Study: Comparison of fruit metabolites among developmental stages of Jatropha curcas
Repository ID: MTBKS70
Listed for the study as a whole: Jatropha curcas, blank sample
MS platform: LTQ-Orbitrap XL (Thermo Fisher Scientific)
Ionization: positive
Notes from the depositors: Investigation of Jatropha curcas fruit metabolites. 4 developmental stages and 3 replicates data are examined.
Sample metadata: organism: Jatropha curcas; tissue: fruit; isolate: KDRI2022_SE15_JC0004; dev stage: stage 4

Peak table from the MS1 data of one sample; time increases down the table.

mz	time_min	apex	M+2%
121.122	18.38	4.1e5	-
419.191	18.38	1.8e5	-
397.071	18.38	1.3e5	-
441.173	18.38	8.2e4	-
349.089	18.38	7.6e4	-
295.165	18.38	7.1e4	-
312.165	18.38	5.7e4	-
534.936	18.38	5.4e4	-
365.063	18.38	4.9e4	-
372.165	18.38	4.5e4	-
983.063	18.42	3.3e5	11
332.218	18.42	1.9e5	-
1170.112	18.42	1.0e5	-
373.244	18.42	7.8e4	-
545.944	18.42	7.2e4	-
467.118	18.45	1.5e5	-
165.055	18.48	2.1e5	-
420.186	18.48	1.8e5	-
138.055	18.48	8.7e4	-
1222.341	18.48	6.5e4	-
694.235	18.51	3.9e5	-
356.134	18.51	2.9e5	-
361.089	18.51	2.5e5	-
1039.267	18.51	2.1e5	16
209.544	18.51	1.9e5	-
339.114	18.51	1.7e5	-
377.063	18.51	1.6e5	-
384.165	18.51	1.4e5	-
699.190	18.51	1.4e5	-
979.466	18.51	1.0e5	-
383.072	18.51	8.3e4	-
350.092	18.51	7.1e4	-
339.127	18.51	7.0e4	-
947.381	18.51	6.8e4	-
218.549	18.51	6.6e4	-
339.089	18.51	6.3e4	-
715.164	18.51	5.3e4	-
192.069	18.51	4.9e4	-
677.208	18.51	4.8e4	-
339.087	18.51	4.2e4	-
353.663	18.51	4.2e4	-
1006.210	18.54	2.2e5	14
358.081	18.54	2.1e5	-
230.057	18.54	1.6e5	-
527.131	18.54	1.3e5	-
721.172	18.54	5.3e4	-
453.061	18.54	4.3e4	-
389.217	18.57	8.9e4	-
673.065	18.57	4.7e4	-
668.110	18.60	4.4e5	6
449.108	18.60	1.9e5	-
389.239	18.60	1.3e5	-
257.048	18.60	5.1e4	-
487.192	18.63	8.5e4	-
1172.304	18.63	5.4e4	-
325.139	18.63	4.6e4	-
599.197	18.63	4.6e4	-
1155.278	18.66	4.1e5	26
307.093	18.66	3.1e5	-
225.076	18.66	2.5e5	-
404.155	18.66	1.7e5	-
952.106	18.66	1.4e5	-
302.208	18.66	7.0e4	-
167.013	18.66	4.3e4	-
611.161	18.70	3.8e5	-
207.065	18.70	7.1e4	-
445.266	18.73	9.7e4	-
435.129	18.73	8.2e4	-
235.186	18.73	6.9e4	-
185.081	18.76	2.8e5	-
347.134	18.76	2.4e5	-
265.155	18.76	1.3e5	-
404.134	18.76	9.4e4	-
386.123	18.76	9.2e4	-
235.175	18.76	6.3e4	-
415.449	18.76	4.4e4	-
177.034	18.79	4.7e5	-
867.214	18.79	3.3e5	15
652.115	18.79	1.0e5	-
329.175	18.79	9.5e4	-
465.066	18.79	7.4e4	-
411.951	18.79	7.3e4	-
405.212	18.79	4.6e4	-
829.219	18.79	4.4e4	-
355.102	18.82	2.3e5	-
261.087	18.82	7.9e4	-
193.050	18.82	6.0e4	-
180.066	18.82	5.3e4	-
204.027	18.82	5.0e4	-
130.159	18.82	4.3e4	-
595.166	18.86	1.1e5	-
335.134	18.86	8.9e4	-
411.700	18.86	7.4e4	-
619.093	18.86	5.1e4	-
1185.131	18.86	4.7e4	-
835.084	18.86	4.7e4	-
307.092	18.89	2.6e5	-
997.079	18.89	2.0e5	20
475.145	18.89	1.6e5	-
307.102	18.89	8.9e4	-
299.112	18.89	6.0e4	-
207.985	18.89	4.8e4	-
130.008	18.92	2.5e5	-
975.095	18.92	7.4e4	-
793.407	18.92	6.3e4	-
492.171	18.92	5.7e4	-
567.171	18.92	4.9e4	-
420.186	18.95	1.0e5	-
235.174	18.95	5.0e4	-
245.186	18.98	1.2e5	-
114.091	18.98	1.0e5	-
272.150	18.98	9.7e4	-
1184.128	18.98	7.7e4	-
603.132	18.98	6.8e4	-
298.222	18.98	4.8e4	-
1161.293	18.98	4.6e4	-
388.254	19.01	9.1e4	-
877.219	19.01	5.5e4	-
416.285	19.01	5.2e4	-
374.144	19.04	1.3e5	-
123.044	19.04	8.5e4	-
647.197	19.04	5.2e4	-
469.769	19.04	5.1e4	-
291.070	19.04	4.6e4	-
1128.137	19.06	3.0e5	22
361.050	19.06	2.3e5	-
139.039	19.06	1.5e5	-
423.179	19.06	1.4e5	-
177.054	19.06	1.1e5	-
206.047	19.06	9.1e4	-
407.055	19.06	8.6e4	-
273.076	19.06	7.0e4	-
185.534	19.06	6.5e4	-
1401.191	19.06	5.8e4	-
651.129	19.06	4.5e4	-
165.055	19.09	2.7e5	-
327.107	19.09	1.2e5	-
344.134	19.09	1.2e5	-
291.094	19.09	8.2e4	-
613.176	19.09	7.9e4	-
235.175	19.09	6.8e4	-
617.186	19.09	5.5e4	-
397.071	19.09	5.5e4	-
349.089	19.09	4.4e4	-
393.175	19.09	4.3e4	-
169.050	19.12	2.3e5	-
819.089	19.12	1.2e5	9
1006.138	19.12	5.5e4	-
579.150	19.15	4.7e5	-
659.197	19.15	1.2e5	-
871.266	19.15	9.8e4	-
1443.341	19.15	6.6e4	41
722.174	19.15	4.7e4	-
439.082	19.18	4.9e5	-
761.187	19.18	1.0e5	-
195.065	19.18	9.9e4	-
224.549	19.18	8.6e4	-
391.100	19.18	8.6e4	-
393.152	19.18	7.7e4	-
245.063	19.18	7.6e4	-
754.256	19.18	6.6e4	-
407.074	19.18	6.5e4	-
275.124	19.18	4.8e4	-
386.145	19.18	4.8e4	-
362.160	19.18	4.6e4	-
400.218	19.21	2.4e5	-
805.256	19.21	2.4e5	-
285.097	19.21	1.5e5	-
507.108	19.21	1.0e5	-
822.282	19.21	6.9e4	-
419.134	19.21	6.7e4	-
217.097	19.21	6.2e4	-
324.642	19.24	5.7e4	-
193.086	19.24	5.3e4	-
227.128	19.24	4.3e4	-
725.208	19.27	4.3e5	9
380.134	19.27	3.0e5	-
931.106	19.27	1.2e5	-
559.214	19.27	1.1e5	-
467.082	19.31	3.0e5	-
984.096	19.31	2.9e5	15
287.149	19.31	1.9e5	-
654.131	19.31	1.1e5	-
466.228	19.31	8.3e4	-
565.155	19.31	8.0e4	-
449.202	19.31	5.1e4	-
332.149	19.34	1.4e5	-
344.134	19.34	5.7e4	-
364.656	19.37	3.1e5	-
163.075	19.37	2.8e5	-
131.049	19.37	1.2e5	-
532.543	19.37	1.1e5	-
219.102	19.37	4.6e4	-
991.045	19.40	1.7e5	-
516.535	19.40	1.3e5	-
783.030	19.40	9.9e4	-
977.047	19.40	8.6e4	-
1287.460	19.40	7.2e4	-
261.087	19.40	7.0e4	-
509.540	19.40	5.3e4	-
